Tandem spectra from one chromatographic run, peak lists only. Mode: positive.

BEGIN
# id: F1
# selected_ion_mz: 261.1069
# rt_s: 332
[261.1102,1.00]
[249.0934,0.28]
[245.1769,0.25]
[243.1977,0.16]
[237.1242,0.30]
[209.1597,0.19]
[204.0588,0.21]
[197.1290,0.16]
[191.1413,0.20]
[189.1038,0.21]
[179.8219,0.16]
[143.1055,0.20]
[137.0648,0.20]
[113.0453,0.20]
END

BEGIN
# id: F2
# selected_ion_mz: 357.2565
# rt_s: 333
[357.2590,1.00]
[348.1886,0.13]
[341.1334,0.13]
[339.2535,0.08]
[337.1716,0.08]
[336.1740,0.08]
[326.1502,0.10]
[304.2643,0.08]
[277.2283,0.08]
[265.1441,0.08]
[261.1738,0.08]
[190.9541,0.08]
[175.1499,0.08]
[129.0667,0.09]
END

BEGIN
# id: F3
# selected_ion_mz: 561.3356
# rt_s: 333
[561.3355,1.00]
[559.3229,0.47]
[559.2862,0.35]
[555.7891,0.26]
[503.3079,0.27]
[392.1965,0.23]
[337.1224,0.43]
[336.9632,0.30]
[233.2456,0.26]
[227.1223,0.23]
[223.0848,0.25]
[171.1189,0.45]
[99.0819,0.23]
[95.0929,0.28]
END

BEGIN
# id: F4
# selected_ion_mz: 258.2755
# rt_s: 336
[258.2787,1.00]
[247.0921,0.10]
[240.2608,0.09]
[222.2008,0.08]
[221.1938,0.09]
[204.1840,0.11]
[200.2026,0.10]
[137.1324,0.09]
[127.0745,0.09]
[113.0559,0.08]
[112.0460,0.11]
[111.1162,0.08]
[97.0644,0.09]
[95.0864,0.10]
END

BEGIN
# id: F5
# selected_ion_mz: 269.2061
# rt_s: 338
[269.2100,1.00]
[252.2210,0.12]
[251.1983,0.22]
[251.1626,0.12]
[237.1119,0.11]
[233.0479,0.11]
[227.0583,0.12]
[225.2195,0.21]
[209.1884,0.22]
[201.1533,0.16]
[169.1249,0.19]
[133.9745,0.16]
[117.0890,0.14]
[97.0644,0.12]
END

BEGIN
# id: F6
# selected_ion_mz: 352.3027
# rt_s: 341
[337.2808,0.10]
[336.2810,0.42]
[335.2787,1.00]
[332.8154,0.08]
[316.0794,0.08]
[291.2592,0.08]
[209.1248,0.11]
[195.1226,0.33]
[152.0949,0.08]
[133.0874,0.12]
[131.0697,0.08]
[89.0634,0.12]
[89.0494,0.09]
[85.0990,0.10]
END

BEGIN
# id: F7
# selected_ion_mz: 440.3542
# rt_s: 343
[440.3571,0.42]
[424.3297,0.29]
[423.3327,1.00]
[418.2584,0.10]
[317.1320,0.10]
[283.1750,0.25]
[273.2446,0.14]
[239.1503,0.14]
[177.1111,0.19]
[151.0995,0.17]
[144.0767,0.11]
[142.1673,0.12]
[133.0855,0.20]
[89.0608,0.09]
END

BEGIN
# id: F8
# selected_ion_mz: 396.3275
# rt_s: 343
[380.3045,0.32]
[379.3679,0.13]
[379.3067,1.00]
[379.2643,0.19]
[342.2071,0.16]
[335.2740,0.19]
[273.2397,0.26]
[252.1355,0.14]
[200.1207,0.18]
[177.1091,0.20]
[134.0868,0.20]
[133.0834,0.14]
[99.1224,0.17]
[89.0612,0.19]
END

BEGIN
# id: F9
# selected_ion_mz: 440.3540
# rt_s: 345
[440.3600,0.57]
[423.3322,1.00]
[413.2167,0.17]
[413.1803,0.17]
[353.2259,0.16]
[331.7350,0.23]
[328.1827,0.16]
[283.1795,0.18]
[275.1737,0.19]
[227.0890,0.17]
[208.0730,0.17]
[177.1110,0.27]
[133.0852,0.22]
[89.0527,0.27]
END

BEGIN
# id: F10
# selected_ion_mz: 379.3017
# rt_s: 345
[379.3063,1.00]
[377.2272,0.52]
[367.1795,0.33]
[360.3768,0.28]
[357.6864,0.28]
[273.2531,0.34]
[239.1504,0.55]
[229.2108,0.27]
[191.1032,0.27]
[177.1073,0.48]
[133.0858,0.66]
[129.0852,0.28]
[89.0584,0.53]
[85.1030,0.27]
END

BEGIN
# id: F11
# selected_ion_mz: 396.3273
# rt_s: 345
[389.7090,0.24]
[380.3890,0.25]
[380.3093,0.56]
[379.3080,1.00]
[379.2593,0.26]
[356.2002,0.22]
[239.1479,0.49]
[234.0956,0.21]
[230.1150,0.21]
[209.1199,0.22]
[177.1122,0.22]
[157.0971,0.38]
[133.0851,0.35]
[99.0782,0.26]
END

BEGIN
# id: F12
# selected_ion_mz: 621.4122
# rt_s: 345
[621.4196,1.00]
[619.3776,0.06]
[618.4633,0.03]
[531.3742,0.03]
[419.2314,0.04]
[415.1743,0.03]
[365.1941,0.03]
[351.2599,0.03]
[280.1280,0.03]
[262.2021,0.03]
[251.1192,0.03]
[245.9359,0.05]
[227.1295,0.03]
[133.0866,0.03]
END

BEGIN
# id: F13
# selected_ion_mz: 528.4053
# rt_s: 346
[512.3888,0.49]
[511.3843,1.00]
[495.3325,0.37]
[379.3178,0.35]
[371.2321,0.85]
[307.2354,0.35]
[307.1517,0.36]
[265.1694,0.38]
[239.1532,0.39]
[223.1330,0.35]
[191.0124,0.38]
[138.0859,0.37]
[133.0843,0.36]
[81.0698,0.37]
END

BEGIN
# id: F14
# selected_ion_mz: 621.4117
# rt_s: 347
[621.4186,1.00]
[619.4473,0.06]
[619.3884,0.10]
[619.3574,0.05]
[619.3429,0.09]
[619.2758,0.05]
[403.2456,0.06]
[387.2395,0.05]
[351.2520,0.06]
[313.2339,0.07]
[249.8990,0.06]
[248.1548,0.05]
[227.1280,0.08]
[97.1116,0.05]
END

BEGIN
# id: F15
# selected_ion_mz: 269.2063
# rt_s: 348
[269.2075,1.00]
[251.2195,0.16]
[223.2157,0.16]
[217.2137,0.19]
[175.1525,0.25]
[169.1230,0.14]
[157.1167,0.14]
[151.1154,0.20]
[147.1093,0.16]
[127.1120,0.21]
[123.1343,0.20]
[109.1018,0.16]
[95.0851,0.55]
[93.0686,0.21]
END

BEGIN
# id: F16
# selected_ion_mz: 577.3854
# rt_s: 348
[577.3899,1.00]
[559.2971,0.11]
[553.2709,0.11]
[433.2608,0.11]
[363.2017,0.19]
[337.1095,0.18]
[331.1871,0.12]
[313.2323,0.13]
[307.0929,0.12]
[291.2073,0.12]
[267.1585,0.11]
[256.0530,0.12]
[223.1324,0.13]
[161.1285,0.14]
END

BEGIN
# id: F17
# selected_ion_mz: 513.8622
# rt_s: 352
[513.8675,1.00]
[511.3145,0.10]
[511.2804,0.13]
[503.3726,0.09]
[496.3201,0.12]
[491.8625,0.09]
[389.1656,0.08]
[281.1715,0.08]
[234.1224,0.08]
[203.1041,0.08]
[185.1429,0.10]
[165.0910,0.08]
[137.0532,0.08]
[135.1157,0.08]
END

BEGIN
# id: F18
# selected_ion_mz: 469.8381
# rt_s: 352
[469.8419,1.00]
[415.4980,0.17]
[364.1930,0.18]
[355.1215,0.18]
[343.2618,0.18]
[313.2173,0.25]
[282.3138,0.21]
[267.1520,0.17]
[259.1694,0.22]
[179.0669,0.22]
[175.1525,0.19]
[133.0886,0.19]
[125.0955,0.17]
[89.0571,0.20]
END

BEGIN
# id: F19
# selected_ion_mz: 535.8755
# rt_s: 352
[535.8822,1.00]
[534.3611,0.21]
[533.3650,0.64]
[533.3199,0.18]
[533.1280,0.12]
[497.3496,0.10]
[388.3441,0.12]
[358.1904,0.12]
[337.1104,0.11]
[307.1858,0.11]
[304.6883,0.20]
[243.1233,0.11]
[166.0981,0.13]
[131.0768,0.10]
END

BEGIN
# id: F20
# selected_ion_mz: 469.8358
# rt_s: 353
[469.8408,1.00]
[449.7216,0.24]
[402.4419,0.23]
[400.1559,0.22]
[389.3268,0.23]
[335.1125,0.23]
[277.1654,0.23]
[261.2157,0.21]
[259.0509,0.22]
[241.1246,0.21]
[227.1785,0.23]
[215.1203,0.30]
[204.9959,0.21]
[177.1096,0.22]
END

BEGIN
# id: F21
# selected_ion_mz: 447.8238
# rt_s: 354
[447.8257,0.60]
[446.3228,0.32]
[445.3124,1.00]
[442.2525,0.31]
[403.1373,0.29]
[402.3939,0.28]
[322.3886,0.28]
[226.1501,0.27]
[216.1116,0.27]
[195.1072,0.44]
[190.0307,0.30]
[177.1110,0.31]
[149.0617,0.34]
[147.1045,0.32]
END

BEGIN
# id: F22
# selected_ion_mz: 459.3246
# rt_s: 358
[459.3287,1.00]
[457.3236,0.06]
[457.2722,0.16]
[414.7190,0.04]
[387.2353,0.04]
[296.2724,0.05]
[269.1217,0.04]
[248.1289,0.05]
[229.1639,0.05]
[216.1319,0.05]
[189.1094,0.04]
[145.1041,0.06]
[143.1509,0.05]
[123.1188,0.04]
END

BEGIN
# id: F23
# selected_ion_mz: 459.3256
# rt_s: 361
[459.3279,1.00]
[457.2703,0.10]
[449.2231,0.05]
[443.1614,0.06]
[440.2859,0.07]
[401.7188,0.06]
[399.0688,0.05]
[389.7117,0.07]
[301.1873,0.05]
[273.0331,0.05]
[236.1377,0.06]
[185.1293,0.05]
[125.0999,0.06]
[85.0329,0.05]
END

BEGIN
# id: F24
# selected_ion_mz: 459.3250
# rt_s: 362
[459.3270,1.00]
[394.7201,0.09]
[381.1842,0.07]
[343.2133,0.07]
[333.6989,0.12]
[253.2180,0.08]
[251.1623,0.08]
[225.0848,0.09]
[214.1571,0.07]
[210.0907,0.08]
[135.0807,0.08]
[133.1021,0.09]
[121.1007,0.09]
[115.0715,0.09]
END

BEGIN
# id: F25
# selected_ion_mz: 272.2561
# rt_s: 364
[272.2541,1.00]
[254.2614,0.32]
[237.2264,0.26]
[235.2079,0.17]
[212.2001,0.18]
[196.9804,0.17]
[195.1373,0.17]
[163.0576,0.25]
[149.1351,0.18]
[137.1298,0.19]
[129.0913,0.18]
[111.1160,0.18]
[109.0995,0.17]
[95.0871,0.21]
END

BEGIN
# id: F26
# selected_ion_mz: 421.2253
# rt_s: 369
[421.2314,0.77]
[419.2700,0.06]
[419.1793,0.06]
[405.1849,0.06]
[342.2692,0.32]
[341.2650,1.00]
[341.2065,0.10]
[321.1394,0.16]
[267.0579,0.06]
[239.0759,0.07]
[221.0524,0.11]
[203.0419,0.07]
[201.1649,0.07]
[124.1175,0.06]
END

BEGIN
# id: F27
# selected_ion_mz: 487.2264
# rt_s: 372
[487.2303,1.00]
[453.3862,0.06]
[407.3405,0.08]
[367.2797,0.08]
[271.2001,0.06]
[217.1433,0.08]
[214.1166,0.06]
[207.0539,0.06]
[195.0598,0.06]
[161.1209,0.06]
[151.0948,0.06]
[147.0803,0.06]
[143.1055,0.06]
[87.0464,0.06]
END

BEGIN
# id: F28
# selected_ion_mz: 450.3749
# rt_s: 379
[433.3566,0.14]
[290.2326,0.14]
[281.0211,0.10]
[229.2179,0.17]
[219.1550,0.11]
[218.0862,0.12]
[217.1812,0.12]
[177.1114,0.23]
[146.1235,0.16]
[145.1221,1.00]
[141.1610,0.14]
[89.0600,0.12]
[87.0780,0.11]
[85.1070,0.11]
END

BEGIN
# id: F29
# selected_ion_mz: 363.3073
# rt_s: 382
[363.3097,1.00]
[352.2079,0.27]
[337.2194,0.26]
[287.2553,0.45]
[229.2195,0.41]
[227.0915,0.26]
[195.1287,0.26]
[141.1541,0.29]
[131.1055,0.47]
[99.1216,0.29]
[99.0443,0.26]
[89.0553,0.26]
[85.0973,0.29]
[85.0679,0.36]
END

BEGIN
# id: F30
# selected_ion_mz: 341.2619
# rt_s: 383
[341.2669,1.00]
[339.1522,0.12]
[336.8170,0.06]
[307.2835,0.06]
[300.9732,0.05]
[285.2400,0.05]
[241.1183,0.05]
[240.2227,0.05]
[235.9604,0.07]
[223.1324,0.04]
[215.1056,0.06]
[185.0942,0.08]
[163.0748,0.14]
[87.9518,0.05]
END

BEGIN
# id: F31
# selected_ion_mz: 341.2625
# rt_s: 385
[341.2671,1.00]
[306.2581,0.10]
[295.2278,0.09]
[281.2150,0.11]
[277.2118,0.11]
[251.0807,0.08]
[240.2286,0.13]
[233.1241,0.08]
[233.0754,0.09]
[225.1659,0.08]
[177.1242,0.11]
[169.0887,0.08]
[149.1380,0.10]
[105.0326,0.12]
END

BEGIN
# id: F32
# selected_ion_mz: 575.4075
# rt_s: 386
[575.4126,1.00]
[573.3876,0.06]
[573.3075,0.04]
[499.3725,0.04]
[495.3899,0.04]
[455.3299,0.05]
[450.2663,0.04]
[437.7490,0.03]
[312.2042,0.04]
[290.2055,0.03]
[257.2588,0.03]
[231.0033,0.03]
[213.0252,0.03]
[163.0731,0.03]
END

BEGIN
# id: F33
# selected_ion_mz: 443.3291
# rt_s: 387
[441.3164,0.58]
[440.6872,0.44]
[377.2754,0.45]
[363.3089,1.00]
[327.1003,0.51]
[315.1776,0.44]
[251.0521,0.43]
[229.0733,0.52]
[222.9776,0.51]
[211.2153,0.40]
[195.1237,0.42]
[170.0741,0.43]
[165.0986,0.51]
[97.0624,0.44]
END

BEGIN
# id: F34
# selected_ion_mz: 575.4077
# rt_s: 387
[575.4144,1.00]
[573.3945,0.04]
[573.3404,0.04]
[572.4699,0.03]
[542.2621,0.02]
[540.3763,0.02]
[495.3824,0.03]
[391.1876,0.02]
[340.6766,0.02]
[259.2015,0.02]
[249.1123,0.02]
[223.1295,0.02]
[133.0889,0.02]
[133.0702,0.03]
END

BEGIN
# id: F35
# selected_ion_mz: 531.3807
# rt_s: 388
[531.3873,1.00]
[529.3538,0.08]
[470.3467,0.03]
[468.3147,0.03]
[411.3193,0.03]
[389.1893,0.03]
[357.2714,0.03]
[327.2122,0.03]
[233.1149,0.03]
[227.1335,0.03]
[208.1070,0.03]
[143.0675,0.03]
[134.0875,0.03]
[133.0863,0.03]
END

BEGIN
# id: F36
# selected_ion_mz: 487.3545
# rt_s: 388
[487.3605,1.00]
[485.3492,0.08]
[485.2829,0.05]
[446.7660,0.05]
[445.2603,0.04]
[424.7433,0.05]
[407.3318,0.14]
[329.2068,0.06]
[206.1065,0.04]
[181.1248,0.05]
[149.0990,0.05]
[133.0835,0.04]
[111.0848,0.05]
[85.0899,0.05]
END

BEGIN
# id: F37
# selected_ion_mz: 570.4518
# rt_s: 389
[570.4586,1.00]
[567.3690,0.26]
[554.4493,0.33]
[553.4306,0.36]
[552.7842,0.23]
[547.7810,0.20]
[492.2428,0.19]
[306.1921,0.20]
[237.1337,0.20]
[185.1919,0.21]
[177.1190,0.21]
[133.0887,0.47]
[127.1464,0.19]
[121.0987,0.18]
END

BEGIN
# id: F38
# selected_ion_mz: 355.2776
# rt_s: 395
[355.2825,1.00]
[353.2752,0.07]
[347.7188,0.07]
[346.1868,0.06]
[343.6939,0.09]
[337.2414,0.06]
[335.2986,0.06]
[332.3042,0.07]
[277.1059,0.07]
[272.1391,0.08]
[255.0535,0.08]
[237.1214,0.07]
[211.1345,0.07]
[107.0688,0.07]
END

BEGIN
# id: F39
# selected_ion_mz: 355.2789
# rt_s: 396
[355.2834,1.00]
[353.2659,0.08]
[353.1956,0.06]
[332.1556,0.05]
[331.3141,0.04]
[313.2860,0.05]
[310.6901,0.06]
[263.2412,0.05]
[225.0795,0.05]
[207.0485,0.05]
[192.0595,0.07]
[123.1168,0.07]
[97.0665,0.06]
[85.0992,0.07]
END

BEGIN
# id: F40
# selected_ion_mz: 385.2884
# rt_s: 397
[385.2928,1.00]
[367.6983,0.07]
[366.3134,0.07]
[362.7318,0.10]
[321.1208,0.07]
[291.7857,0.05]
[274.1800,0.07]
[267.1751,0.08]
[257.1028,0.06]
[229.0677,0.06]
[217.9925,0.05]
[190.9544,0.06]
[181.1116,0.05]
[118.9433,0.05]
END

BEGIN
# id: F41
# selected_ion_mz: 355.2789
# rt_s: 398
[355.2826,1.00]
[353.2856,0.04]
[353.2257,0.04]
[353.1472,0.06]
[340.1004,0.06]
[329.1971,0.04]
[325.3638,0.04]
[307.1375,0.04]
[274.0482,0.06]
[263.0508,0.04]
[262.2246,0.04]
[245.0715,0.04]
[199.0297,0.05]
[163.0735,0.04]
END

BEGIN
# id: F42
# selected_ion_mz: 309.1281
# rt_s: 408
[309.1294,1.00]
[307.2696,0.04]
[307.1843,0.04]
[299.8997,0.03]
[291.2515,0.02]
[275.2358,0.04]
[270.0634,0.03]
[261.0934,0.05]
[247.2738,0.03]
[246.1759,0.03]
[160.1164,0.04]
[117.0891,0.04]
END

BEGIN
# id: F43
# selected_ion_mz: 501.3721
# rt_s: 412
[501.3775,1.00]
[499.3206,0.11]
[498.3631,0.04]
[492.1497,0.05]
[427.3082,0.04]
[421.3599,0.05]
[415.2707,0.03]
[319.1520,0.04]
[231.1488,0.04]
[175.0972,0.06]
[156.9870,0.04]
[145.1243,0.11]
[117.0919,0.07]
[89.0552,0.04]
END

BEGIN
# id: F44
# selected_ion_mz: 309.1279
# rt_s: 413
[309.1319,1.00]
[307.2102,0.03]
[293.2021,0.02]
[289.1413,0.02]
[287.1469,0.02]
[259.1373,0.02]
[239.1125,0.03]
[223.0907,0.03]
[218.8752,0.02]
[149.0236,0.02]
[123.0415,0.03]
[95.0929,0.04]
[91.0565,0.04]
END

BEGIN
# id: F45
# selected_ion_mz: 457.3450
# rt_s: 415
[457.3494,1.00]
[455.3560,0.06]
[376.9315,0.06]
[321.2310,0.07]
[314.2274,0.07]
[300.8351,0.06]
[297.1472,0.06]
[287.0525,0.07]
[260.1803,0.06]
[253.1360,0.06]
[203.0900,0.07]
[161.0729,0.07]
[150.1343,0.07]
[101.0601,0.06]
END

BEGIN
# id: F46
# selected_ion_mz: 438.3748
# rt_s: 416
[422.3544,1.00]
[421.3535,0.50]
[421.1917,0.37]
[419.3209,0.35]
[405.1851,0.33]
[364.7448,0.29]
[359.2472,0.38]
[239.1568,0.67]
[197.1294,0.35]
[177.1079,0.29]
[175.9893,0.28]
[165.1245,0.31]
[133.0895,0.28]
[107.0854,0.29]
END

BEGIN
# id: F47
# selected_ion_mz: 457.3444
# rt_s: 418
[457.3505,1.00]
[455.3111,0.05]
[439.2081,0.06]
[437.2953,0.04]
[297.1987,0.04]
[264.1529,0.05]
[241.0442,0.04]
[233.0937,0.03]
[207.1027,0.03]
[203.0900,0.04]
[193.2008,0.03]
[189.0272,0.04]
[187.0283,0.03]
[174.0684,0.03]
END

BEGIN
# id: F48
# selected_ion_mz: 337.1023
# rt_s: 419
[337.1046,1.00]
[335.1927,0.16]
[327.1978,0.23]
[317.1466,0.18]
[294.2159,0.17]
[282.0772,0.12]
[231.1095,0.14]
[193.1261,0.18]
[155.0716,0.24]
[151.8693,0.21]
[140.0324,0.12]
[135.1134,0.17]
[127.1554,0.16]
[109.1039,0.18]
END

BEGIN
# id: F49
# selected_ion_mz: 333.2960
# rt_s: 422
[303.1751,0.21]
[222.2222,0.19]
[183.2136,0.25]
[179.0779,0.26]
[152.0997,0.26]
[151.1366,0.26]
[151.0948,0.49]
[149.0628,0.19]
[133.0922,0.60]
[132.0798,0.31]
[105.0325,0.18]
[89.0608,1.00]
[86.1071,0.26]
[85.0993,0.21]
END

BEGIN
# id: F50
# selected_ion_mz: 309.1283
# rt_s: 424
[309.1305,1.00]
[291.9554,0.02]
[258.8611,0.02]
[257.2078,0.02]
[247.0265,0.02]
[245.0959,0.02]
[233.0602,0.02]
[232.8322,0.02]
[209.0503,0.03]
[177.1639,0.02]
[161.1032,0.02]
[159.1175,0.04]
[95.0866,0.03]
[79.0118,0.02]
END

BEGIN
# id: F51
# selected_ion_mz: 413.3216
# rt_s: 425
[413.3224,1.00]
[411.8081,0.06]
[405.1870,0.08]
[386.7024,0.08]
[340.2664,0.07]
[339.2512,0.18]
[316.0480,0.06]
[285.2299,0.05]
[215.1348,0.05]
[205.1983,0.08]
[204.9160,0.05]
[177.0924,0.06]
[173.0975,0.07]
[153.1334,0.06]
END

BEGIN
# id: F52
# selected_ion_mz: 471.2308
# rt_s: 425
[471.2369,1.00]
[469.3850,0.17]
[425.3344,0.13]
[392.3385,0.13]
[391.2678,0.14]
[355.1064,0.12]
[350.2968,0.11]
[314.2344,0.16]
[242.2918,0.13]
[161.1301,0.11]
[161.0931,0.12]
[113.0941,0.13]
[95.0851,0.15]
[89.0627,0.19]
END

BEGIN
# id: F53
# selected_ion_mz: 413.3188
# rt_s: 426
[413.3235,1.00]
[411.2831,0.16]
[377.0283,0.07]
[340.2615,0.06]
[339.2533,0.12]
[308.8986,0.08]
[307.1929,0.07]
[276.8705,0.06]
[245.9573,0.08]
[219.1435,0.06]
[184.8803,0.07]
[174.1367,0.08]
[125.0978,0.07]
[101.0641,0.07]
END

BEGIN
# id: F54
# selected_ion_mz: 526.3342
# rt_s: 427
[526.3400,1.00]
[516.3638,0.22]
[515.8387,0.25]
[449.2683,0.24]
[447.2643,0.48]
[417.7338,0.22]
[403.2343,0.51]
[255.2348,0.26]
[225.1510,0.23]
[221.1320,0.26]
[177.0050,0.35]
[109.0977,0.24]
[97.1017,0.24]
[89.0590,0.43]
END

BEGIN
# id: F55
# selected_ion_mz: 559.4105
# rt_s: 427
[559.4184,1.00]
[557.2975,0.08]
[539.4417,0.11]
[381.1966,0.08]
[375.1822,0.09]
[347.1211,0.11]
[321.2276,0.09]
[293.1341,0.08]
[273.1716,0.09]
[257.0994,0.11]
[233.0664,0.08]
[209.1137,0.09]
[165.0322,0.12]
[151.1120,0.12]
END

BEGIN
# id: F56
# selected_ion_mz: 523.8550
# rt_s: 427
[507.3618,0.84]
[501.2143,0.71]
[465.3459,0.71]
[459.1632,0.69]
[447.2798,0.73]
[445.2655,0.91]
[405.2153,0.71]
[403.2399,1.00]
[374.2493,0.76]
[345.8681,0.87]
[301.2360,0.69]
[162.9690,0.71]
[89.0651,0.73]
[85.0642,0.76]
END

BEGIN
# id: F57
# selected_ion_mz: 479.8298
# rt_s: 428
[477.3220,0.46]
[472.3227,0.59]
[471.3369,0.84]
[467.2165,0.49]
[303.1505,0.46]
[285.2749,0.68]
[283.1710,0.53]
[217.0172,0.46]
[183.0543,0.55]
[177.1107,1.00]
[166.0933,0.49]
[133.0841,0.86]
[127.1455,0.47]
[111.1205,0.47]
END

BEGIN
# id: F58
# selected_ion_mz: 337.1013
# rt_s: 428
[335.2578,0.81]
[335.2146,0.64]
[334.8428,0.33]
[321.2704,0.86]
[318.2009,0.89]
[311.1498,0.44]
[297.9786,0.53]
[277.2119,1.00]
[147.0755,0.81]
[95.0832,0.61]
END

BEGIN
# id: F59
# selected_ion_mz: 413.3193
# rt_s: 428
[413.3220,1.00]
[411.2970,0.11]
[395.3300,0.06]
[389.2440,0.06]
[375.1123,0.07]
[340.2685,0.09]
[339.2444,0.06]
[312.7956,0.06]
[302.1489,0.11]
[285.2533,0.05]
[276.1681,0.05]
[267.9662,0.08]
[139.1124,0.07]
[124.0863,0.10]
END

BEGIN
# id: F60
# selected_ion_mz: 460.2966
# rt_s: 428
[460.3005,1.00]
[458.3495,0.38]
[457.7854,0.11]
[457.3569,0.23]
[449.3099,0.11]
[441.3479,0.12]
[375.2010,0.14]
[351.6994,0.14]
[351.2029,0.26]
[285.1827,0.11]
[264.1947,0.12]
[200.1490,0.11]
[177.1072,0.21]
[133.0845,0.30]
END

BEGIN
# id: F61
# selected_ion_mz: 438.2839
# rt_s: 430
[438.2871,1.00]
[436.2899,0.20]
[435.7744,0.19]
[435.2862,0.24]
[363.1829,0.16]
[329.6918,0.19]
[329.1894,0.28]
[253.1202,0.19]
[221.1439,0.15]
[157.0893,0.16]
[133.0847,0.17]
[127.1463,0.15]
[91.0737,0.16]
[81.0696,0.20]
END

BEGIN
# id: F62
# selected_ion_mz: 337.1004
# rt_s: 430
[337.1022,1.00]
[335.2292,0.08]
[296.1662,0.19]
[294.1750,0.18]
[282.2144,0.11]
[279.2515,0.11]
[263.1085,0.20]
[202.8914,0.15]
[201.0009,0.12]
[165.0885,0.14]
[105.0323,0.17]
[89.0590,0.11]
END

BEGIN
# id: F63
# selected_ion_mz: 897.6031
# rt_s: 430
[897.6091,1.00]
[894.5483,0.05]
[893.6652,0.06]
[745.3232,0.06]
[597.1130,0.06]
[493.2815,0.05]
[435.2239,0.05]
[411.2467,0.05]
[315.2132,0.05]
[282.2312,0.06]
[246.0166,0.05]
[235.1383,0.05]
[229.8457,0.05]
[125.1334,0.06]
END

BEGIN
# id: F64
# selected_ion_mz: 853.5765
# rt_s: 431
[853.5850,1.00]
[850.6436,0.03]
[849.6522,0.05]
[643.3531,0.03]
[551.3098,0.03]
[515.2734,0.04]
[501.3104,0.03]
[455.3941,0.03]
[309.2661,0.03]
[307.2591,0.05]
[233.1818,0.03]
[209.1539,0.03]
[182.1043,0.03]
[177.0985,0.03]
END

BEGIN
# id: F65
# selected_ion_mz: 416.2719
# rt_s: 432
[416.2757,1.00]
[414.3208,0.67]
[414.2682,0.25]
[413.7623,0.27]
[412.2608,0.27]
[395.3738,0.37]
[387.7016,0.26]
[375.8148,0.28]
[351.1844,0.26]
[285.2366,0.25]
[233.0571,0.28]
[206.9622,0.26]
[173.1028,0.27]
[165.0526,0.29]
END

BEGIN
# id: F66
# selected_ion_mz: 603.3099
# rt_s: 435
[603.3177,1.00]
[601.4081,0.14]
[569.3466,0.07]
[545.4136,0.08]
[530.3738,0.07]
[529.3928,0.09]
[526.2634,0.06]
[524.3691,0.10]
[499.3560,0.07]
[483.3619,0.07]
[297.1718,0.08]
[291.2692,0.07]
[262.1634,0.07]
[177.1167,0.07]
END

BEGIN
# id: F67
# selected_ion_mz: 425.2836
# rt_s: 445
[425.2891,1.00]
[423.7747,0.10]
[423.7473,0.13]
[423.2801,0.10]
[410.6942,0.11]
[407.3513,0.08]
[406.3471,0.12]
[347.3094,0.15]
[327.9336,0.09]
[324.3372,0.09]
[223.0875,0.11]
[203.1329,0.12]
[151.0951,0.10]
[125.0957,0.09]
END

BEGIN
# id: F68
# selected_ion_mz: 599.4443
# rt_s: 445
[599.4529,1.00]
[528.2386,0.50]
[527.2366,0.57]
[501.2490,0.73]
[472.1719,0.59]
[346.7877,0.46]
[315.0992,0.77]
[314.2139,0.61]
[307.1934,0.62]
[244.9842,0.46]
[229.1703,0.48]
[201.1283,0.52]
[179.0806,0.46]
[133.0865,0.54]
END

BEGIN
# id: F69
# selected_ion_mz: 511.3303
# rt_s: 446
[511.3324,1.00]
[509.2942,0.28]
[509.2335,0.21]
[483.3312,0.18]
[477.3300,0.16]
[437.2200,0.18]
[395.7182,0.21]
[395.2192,0.23]
[369.2994,0.20]
[324.8818,0.16]
[255.2663,0.16]
[189.1311,0.15]
[131.0585,0.16]
[107.0687,0.17]
END

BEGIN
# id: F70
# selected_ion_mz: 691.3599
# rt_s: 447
[691.3680,1.00]
[689.3240,0.06]
[612.4706,0.07]
[591.4314,0.10]
[589.4230,0.06]
[572.4243,0.19]
[571.4157,0.23]
[515.2687,0.06]
[359.2198,0.06]
[339.3104,0.07]
[314.1248,0.05]
[309.1364,0.06]
[285.2735,0.06]
[101.0701,0.06]
END

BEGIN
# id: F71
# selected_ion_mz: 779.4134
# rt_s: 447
[779.4165,1.00]
[775.6080,0.08]
[678.4949,0.08]
[660.4681,0.14]
[659.4678,0.18]
[647.3242,0.08]
[589.3179,0.08]
[563.0331,0.08]
[553.3830,0.08]
[518.3155,0.09]
[335.2325,0.08]
[246.1243,0.08]
[175.1023,0.08]
[101.0560,0.10]
END

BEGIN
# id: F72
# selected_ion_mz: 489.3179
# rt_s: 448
[489.3218,1.00]
[487.3109,0.18]
[472.8845,0.19]
[448.1974,0.19]
[438.7990,0.18]
[373.2156,0.21]
[227.1570,0.17]
[221.1404,0.19]
[167.0874,0.18]
[159.0921,0.18]
[133.0860,0.31]
[111.1140,0.19]
[99.1194,0.21]
[89.0651,0.19]
END

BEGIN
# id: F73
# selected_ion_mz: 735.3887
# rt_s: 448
[735.3948,1.00]
[677.4432,0.05]
[616.4449,0.10]
[615.4355,0.11]
[604.3306,0.05]
[595.4583,0.05]
[521.1342,0.04]
[471.3181,0.05]
[361.0334,0.04]
[339.2586,0.05]
[245.1173,0.05]
[243.1165,0.05]
[224.9712,0.04]
[215.1315,0.06]
END

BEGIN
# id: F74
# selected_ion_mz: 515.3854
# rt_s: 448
[515.3901,1.00]
[513.4434,0.06]
[513.3771,0.06]
[513.3503,0.15]
[512.3835,0.06]
[496.4168,0.05]
[494.1743,0.07]
[436.3656,0.10]
[435.3716,0.12]
[431.3512,0.06]
[415.2862,0.06]
[274.9413,0.08]
[233.0294,0.08]
[109.1037,0.07]
END

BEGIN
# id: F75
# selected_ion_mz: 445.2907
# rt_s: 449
[445.2968,1.00]
[438.2365,0.17]
[434.8039,0.38]
[410.3220,0.16]
[404.3013,0.16]
[337.1861,0.15]
[283.1818,0.15]
[205.9206,0.18]
[177.0923,0.16]
[157.0867,0.15]
[133.0862,0.16]
[117.0826,0.21]
[103.0780,0.25]
[89.0595,0.28]
END

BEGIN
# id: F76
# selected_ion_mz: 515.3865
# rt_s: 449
[515.3917,1.00]
[513.3452,0.11]
[437.3782,0.06]
[436.3730,0.05]
[397.2845,0.05]
[329.2902,0.06]
[277.1419,0.05]
[239.1493,0.11]
[233.0788,0.06]
[229.1968,0.05]
[206.9965,0.08]
[163.1112,0.05]
[149.1305,0.05]
[87.0482,0.07]
END

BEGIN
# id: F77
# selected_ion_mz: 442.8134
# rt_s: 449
[441.2244,1.00]
[440.7666,0.58]
[434.7998,0.43]
[400.1755,0.38]
[394.2696,0.48]
[347.3121,0.44]
[329.1816,0.40]
[231.9062,0.45]
[195.1181,0.43]
[187.1453,0.38]
[184.8855,0.36]
[166.9692,0.40]
[151.0959,0.40]
[89.0616,0.44]
END

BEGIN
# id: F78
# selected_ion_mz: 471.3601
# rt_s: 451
[459.5476,0.50]
[453.3485,0.57]
[411.1581,0.52]
[391.3418,1.00]
[363.1603,0.59]
[341.8836,0.61]
[325.2845,0.63]
[261.1065,0.57]
[191.1470,0.61]
[181.0499,0.57]
[143.1081,0.72]
[129.0895,0.50]
[109.0978,0.57]
[109.0666,0.63]
END

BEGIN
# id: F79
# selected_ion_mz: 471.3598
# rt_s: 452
[469.3544,0.73]
[468.8024,0.53]
[455.3565,1.00]
[435.2036,0.53]
[393.3693,0.58]
[391.3418,0.84]
[367.3432,0.60]
[333.9764,0.53]
[275.0710,0.62]
[273.9557,0.49]
[261.2257,0.58]
[229.1491,0.51]
[195.1200,0.56]
[183.1272,0.60]
END

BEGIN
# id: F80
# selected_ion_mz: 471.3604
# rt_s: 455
[471.3667,1.00]
[469.3369,0.15]
[456.3384,0.11]
[455.3477,0.14]
[453.8531,0.12]
[431.7867,0.12]
[423.7960,0.15]
[392.3506,0.14]
[391.3427,0.19]
[335.2548,0.12]
[332.8162,0.10]
[283.0348,0.10]
[255.0853,0.09]
[177.1137,0.12]
END

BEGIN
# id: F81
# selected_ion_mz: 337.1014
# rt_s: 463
[337.1028,1.00]
[335.2839,0.23]
[335.2365,0.17]
[335.2109,0.28]
[319.2781,0.32]
[293.1818,0.16]
[292.9807,0.06]
[279.1549,0.20]
[267.1814,0.31]
END

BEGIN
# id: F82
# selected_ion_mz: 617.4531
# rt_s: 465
[617.4579,1.00]
[615.4376,0.09]
[606.0323,0.10]
[586.8462,0.12]
[538.4435,0.09]
[440.3661,0.08]
[425.3163,0.09]
[307.1582,0.08]
[266.9993,0.09]
[199.1251,0.09]
[191.1333,0.11]
[187.1102,0.10]
[133.0864,0.10]
[123.1167,0.09]
END

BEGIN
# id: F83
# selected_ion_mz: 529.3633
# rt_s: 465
[526.3885,0.97]
[501.0658,0.62]
[455.2545,0.57]
[450.3880,0.59]
[449.3772,0.62]
[412.3058,0.65]
[409.3148,0.57]
[335.3097,1.00]
[331.2886,0.73]
[327.1945,0.62]
[267.1555,0.70]
[249.1157,0.73]
[142.9390,0.65]
[87.0428,0.95]
END

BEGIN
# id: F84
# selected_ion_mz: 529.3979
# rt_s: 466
[529.4055,1.00]
[527.4236,0.10]
[526.3842,0.17]
[509.4410,0.10]
[450.4106,0.10]
[311.1007,0.09]
[240.2319,0.12]
[237.2257,0.11]
[177.1111,0.10]
[171.9990,0.13]
[171.0991,0.12]
[169.0785,0.09]
[134.0876,0.12]
[101.0962,0.12]
END

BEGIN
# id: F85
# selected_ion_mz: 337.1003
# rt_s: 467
[335.2735,0.44]
[335.1678,0.63]
[328.1104,0.88]
[321.2102,0.81]
[298.3091,0.44]
[294.3189,1.00]
[285.9541,1.00]
[267.0028,0.28]
[203.1386,0.66]
[189.0056,0.66]
[176.0739,0.75]
[173.1319,0.91]
END

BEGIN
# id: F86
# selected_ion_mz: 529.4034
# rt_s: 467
[529.4073,1.00]
[526.3911,0.16]
[450.4195,0.11]
[449.3785,0.19]
[433.3114,0.11]
[401.1931,0.11]
[301.8555,0.12]
[242.2799,0.10]
[241.0663,0.09]
[239.1488,0.20]
[152.1544,0.13]
[141.0928,0.11]
[133.0865,0.11]
[87.0410,0.11]
END

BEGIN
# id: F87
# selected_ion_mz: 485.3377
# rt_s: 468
[483.3701,1.00]
[406.3622,0.31]
[406.2388,0.25]
[405.7332,0.39]
[403.3579,0.33]
[385.7521,0.29]
[293.0459,0.31]
[267.1623,0.28]
[217.1995,0.35]
[211.2505,0.29]
[207.1718,0.30]
[196.1278,0.38]
[195.1303,0.35]
[134.0878,0.34]
END

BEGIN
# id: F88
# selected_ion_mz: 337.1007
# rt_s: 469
[335.1817,0.52]
[335.1234,0.85]
[217.1932,0.89]
[185.1484,1.00]
END

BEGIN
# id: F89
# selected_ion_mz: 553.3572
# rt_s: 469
[553.3599,1.00]
[551.6291,0.58]
[551.4110,0.19]
[550.6243,0.50]
[473.3651,0.25]
[472.3665,0.29]
[472.3182,0.26]
[471.3703,0.58]
[313.2891,0.21]
[299.3620,0.18]
[288.9146,0.18]
[166.0879,0.20]
[109.0977,0.20]
[84.0881,0.24]
END

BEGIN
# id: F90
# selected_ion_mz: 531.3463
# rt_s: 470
[531.3472,0.61]
[529.3999,1.00]
[529.3645,0.40]
[529.3218,0.29]
[529.2776,0.57]
[496.7718,0.22]
[473.2916,0.22]
[450.3731,0.22]
[254.0837,0.25]
[239.1495,0.33]
[235.1622,0.25]
[219.1322,0.26]
[133.0852,0.25]
[97.1035,0.25]
END

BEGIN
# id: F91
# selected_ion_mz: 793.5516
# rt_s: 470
[793.5548,1.00]
[791.5388,0.08]
[774.4814,0.08]
[679.4142,0.07]
[671.5264,0.09]
[650.8494,0.07]
[530.3257,0.07]
[530.2891,0.11]
[513.8224,0.08]
[497.3623,0.08]
[485.2896,0.07]
[355.0720,0.09]
[291.2068,0.09]
[289.2187,0.11]
END

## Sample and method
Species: Homo sapiens
Acquired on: maXis
Study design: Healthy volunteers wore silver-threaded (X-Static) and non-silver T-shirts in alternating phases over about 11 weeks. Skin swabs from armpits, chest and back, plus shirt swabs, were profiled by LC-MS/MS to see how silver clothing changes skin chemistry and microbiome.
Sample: material: skin swab, lower back; method: reverse phase C18, positive ESI, Maxis Impact II; time: Week 4; clinical group: healthy
Study: Lululemon clothes study
